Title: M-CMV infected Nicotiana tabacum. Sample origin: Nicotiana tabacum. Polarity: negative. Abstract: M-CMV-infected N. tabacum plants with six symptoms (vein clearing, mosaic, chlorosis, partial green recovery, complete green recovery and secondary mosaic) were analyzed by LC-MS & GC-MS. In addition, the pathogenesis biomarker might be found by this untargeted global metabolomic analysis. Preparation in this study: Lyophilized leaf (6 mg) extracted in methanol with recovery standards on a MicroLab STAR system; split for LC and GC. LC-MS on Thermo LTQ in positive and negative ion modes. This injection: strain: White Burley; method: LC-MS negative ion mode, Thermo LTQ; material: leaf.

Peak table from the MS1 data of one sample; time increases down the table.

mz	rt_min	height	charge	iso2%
201.1	3.96	3.2e3	-	-
249.1	3.96	2.4e3	-	-
364.6	3.96	1.3e3	-	-
272.5	3.96	1.2e3	-	-
310.6	3.96	1.1e3	-	-
202.1	3.96	1.0e3	-	-
462.8	3.96	9.0e2	-	-
853.4	3.96	8.8e2	-	-
565.3	3.96	8.5e2	-	-
513.3	3.96	6.6e2	-	-
326.3	3.97	1.3e3	-	-
400.5	3.97	9.5e2	-	-
412.6	3.97	9.5e2	-	-
342.3	3.97	9.2e2	-	-
715.2	3.97	8.6e2	-	-
441.1	3.97	8.3e2	-	-
487.4	3.97	8.0e2	-	-
440.4	3.97	7.3e2	-	-
514.9	3.97	6.9e2	-	-
296.4	3.97	6.8e2	-	-
601.5	3.97	3.4e3	1	20
300.3	3.97	1.7e3	-	-
258.9	3.97	9.3e2	-	-
631.5	3.97	7.2e2	-	-
837.4	3.98	1.2e3	-	-
641.3	3.98	7.7e2	-	-
378.8	3.98	7.5e2	-	-
494.4	3.98	7.3e2	-	-
389.3	3.99	2.1e3	-	-
369.2	3.99	2.0e3	-	-
373.0	3.99	1.6e3	-	-
215.1	3.99	1.5e3	-	-
286.4	3.99	9.6e2	-	-
327.2	4.00	2.7e3	-	-
849.5	4.00	1.8e3	1	-
841.4	4.00	1.6e3	1	-
489.3	4.00	1.6e3	1	-
863.4	4.00	1.0e3	-	-
469.2	4.00	1.0e3	-	-
409.2	4.00	1.0e3	1	-
